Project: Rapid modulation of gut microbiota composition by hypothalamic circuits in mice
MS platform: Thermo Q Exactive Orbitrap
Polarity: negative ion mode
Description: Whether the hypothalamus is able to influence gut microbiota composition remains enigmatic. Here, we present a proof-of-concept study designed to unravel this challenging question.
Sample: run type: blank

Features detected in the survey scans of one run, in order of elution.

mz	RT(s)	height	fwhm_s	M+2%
241.8994	210	1.9e6	13	-
214.8807	210	1.9e6	19	-
245.8949	210	1.4e6	19	-
134.8960	210	1.2e6	26	-
216.8774	210	5.6e5	16	-
240.9025	210	5.5e5	13	-
221.8753	210	4.8e5	16	-
223.8730	210	3.6e5	13	-
63.9926	210	2.7e5	16	-
132.8692	213	2.3e6	81	-
146.0472	213	2.6e5	16	-
61.9884	219	1.8e7	13	-
357.9381	219	4.9e5	42	-
61.9883	226	1.0e7	13	-
68.9958	229	1.2e6	62	-
125.9302	229	4.4e5	20	-
194.9067	229	3.8e5	317	-
119.9484	232	1.7e6	23	-
182.9819	232	3.8e5	127	-
91.0044	236	7.5e7	23	-
61.9883	236	1.0e7	20	-
126.9373	239	8.9e5	39	-
169.8351	239	6.2e5	178	-
86.0002	252	1.4e6	13	-
197.9639	252	2.6e5	195	-
80.9753	255	6.8e5	29	-
91.0044	258	7.6e7	49	-
61.9883	258	9.7e6	10	-
135.9222	258	3.2e5	124	-
61.9883	262	1.0e7	36	-
137.0370	265	5.2e5	16	-
68.9959	268	1.2e6	62	-
182.9827	268	5.0e5	104	-
83.0256	268	4.4e5	78	-
119.9484	271	1.8e6	55	-
86.0002	271	1.3e6	23	-
61.9884	297	9.6e6	13	-
92.0078	301	1.8e6	39	-
228.9851	301	2.5e5	234	-
124.9854	304	5.0e5	142	-
182.9981	304	3.4e5	301	-
91.0045	314	7.5e7	42	-
126.9373	314	9.3e5	36	-
149.9957	317	5.1e6	191	-
116.9300	317	1.8e6	188	-
119.9484	317	1.8e6	36	-
132.9931	317	6.7e5	324	-
125.9302	317	4.6e5	45	-
83.0256	317	4.2e5	223	-
80.9753	323	6.7e5	29	-
92.0078	327	1.9e6	26	-
86.0002	327	1.5e6	49	-
66.0098	327	5.5e5	101	-
125.9302	327	4.6e5	48	-
171.8328	327	3.4e5	156	-
68.9959	330	1.3e6	26	-
167.8378	330	6.0e5	175	-
80.9753	340	6.9e5	26	-
255.8223	343	2.6e6	162	-
257.8194	343	2.4e6	162	-
126.9373	343	9.3e5	39	-
259.8161	343	7.7e5	162	-
213.8802	343	4.4e5	208	-
216.8815	343	4.3e5	178	-
96.0100	343	2.8e5	327	-
169.0517	346	3.6e5	347	-
92.0077	349	2.0e6	23	-
86.0002	356	1.1e6	58	-
182.9828	359	3.2e5	19	-
80.9753	372	6.6e5	35	-
91.0044	378	1.0e8	36	-
126.9373	378	8.9e5	39	-
182.9821	378	4.0e5	49	-
140.9876	382	8.4e5	13	-
141.8692	385	3.1e5	48	-
119.9484	391	1.9e6	48	-
61.9883	398	1.3e7	42	-
160.8432	398	4.2e6	65	-
243.8995	398	2.3e6	103	-
68.9958	398	9.9e5	81	-
248.9220	398	9.9e5	224	-
66.0098	398	2.9e5	139	-
213.8842	398	2.7e5	97	-
119.9483	401	2.0e6	49	-
245.8949	401	9.3e5	103	-
218.8769	401	4.2e5	165	-
514.2844	401	3.3e5	19	-
129.9770	404	4.2e5	165	-
273.0338	407	3.0e5	10	-
61.9884	411	1.1e7	13	-
121.9454	411	6.6e5	282	-
132.8692	414	2.4e6	68	-
160.8432	420	6.6e6	23	-
116.9299	424	9.8e5	90	-
80.9753	424	7.2e5	36	-
248.0799	424	5.7e5	16	-
162.8403	427	8.6e6	36	-
91.0016	427	8.4e5	39	-
186.8650	427	3.1e5	152	-
197.8905	427	2.9e5	110	-
90.9808	427	2.6e5	16	-
214.8807	430	7.9e6	119	-
216.8770	430	2.2e6	116	-
241.8993	430	1.2e6	107	-
190.9293	430	9.6e5	106	-
186.8984	430	4.2e5	113	-
168.8881	430	3.7e5	116	-
212.8854	433	4.8e5	123	-
122.8956	433	3.4e5	110	-
136.8644	446	7.7e5	281	-
91.0044	449	1.3e8	13	-
61.9884	449	1.1e7	16	-
80.9753	449	7.0e5	26	-
86.0003	449	6.4e5	29	-
267.8477	449	3.3e5	132	-
219.8460	449	2.9e5	252	-
160.8432	453	1.2e7	32	-
162.8403	453	1.1e7	26	-
164.8375	453	3.4e6	16	-
134.8663	453	1.8e6	268	-
315.8335	453	1.1e6	113	60
265.8507	453	4.7e5	145	-
170.8718	453	3.7e5	90	-
91.0015	459	1.0e6	68	-
91.0044	466	1.4e8	22	-
160.8432	466	1.5e7	13	-
162.8403	466	1.4e7	13	-
132.8691	466	2.8e6	35	-
159.8797	466	1.5e6	100	64
180.9006	466	4.6e5	103	-
146.9398	466	3.2e5	103	-
189.8590	469	1.2e7	103	15
80.9753	469	8.0e5	26	-
159.8463	469	2.9e5	61	-
187.8620	472	2.0e7	103	-
119.9483	472	1.7e6	39	-
185.8665	472	1.2e6	103	-
158.8478	472	9.1e5	74	-
141.8691	472	7.2e5	103	-
188.8623	472	6.2e5	116	-
143.8662	472	4.9e5	103	-
157.9773	472	3.0e5	171	-
68.9958	475	7.2e5	16	-
166.8340	475	4.5e5	71	-
90.9810	475	2.9e5	48	-
161.8435	482	6.0e5	81	74
92.0078	488	3.1e6	32	-
82.9724	488	3.1e5	308	-
160.8432	491	1.6e7	10	-
164.8371	491	4.8e6	26	-
80.9753	491	8.3e5	26	-
188.8623	491	4.8e5	10	-
132.9557	494	2.8e5	68	-
61.9883	498	1.3e7	23	-
91.0277	498	2.9e5	52	-
174.0997	501	1.3e6	10	-
320.0291	501	3.2e5	13	-
310.0003	501	2.7e5	13	-
187.8619	507	1.1e7	13	-
189.8590	507	6.9e6	13	-
164.8371	507	2.9e6	23	-
214.8806	507	2.6e6	10	-
216.8773	507	7.7e5	13	-
185.8665	507	6.7e5	10	-
161.8769	507	5.3e5	13	-
141.8691	507	3.7e5	13	-
143.8662	507	3.2e5	13	-
159.8797	511	8.7e5	23	-
313.9308	514	1.4e6	19	-
140.9873	514	1.1e6	68	-
236.9534	514	8.6e5	29	7
128.9343	514	8.2e5	314	-
283.0347	514	4.9e5	13	-
137.1057	514	4.7e5	10	-
142.9828	514	3.7e5	36	-
210.9697	514	3.2e5	29	-
262.8536	514	3.2e5	23	-
61.9883	517	1.5e7	26	-
235.9539	517	8.4e6	29	-
132.8691	517	2.1e6	13	-
172.9588	517	2.0e6	32	-
68.9958	517	8.7e5	39	-
232.9249	517	8.5e5	26	-
237.9503	517	8.0e5	29	-
310.9018	517	4.1e5	16	-
159.9730	517	3.7e5	36	-
278.9300	517	2.9e5	16	-
286.9507	517	2.8e5	26	-
91.0044	520	1.6e8	74	-
191.8559	520	1.2e6	13	-
160.8433	527	5.9e7	23	-
162.8403	527	5.6e7	23	-
164.8371	527	1.8e7	19	11
210.9322	527	7.1e6	36	-
158.8478	527	3.6e6	23	-
92.9287	527	2.5e6	20	-
94.9258	527	1.6e6	13	-
152.8848	527	6.9e5	20	-
211.9318	527	6.6e5	29	-
150.8877	527	6.4e5	20	-
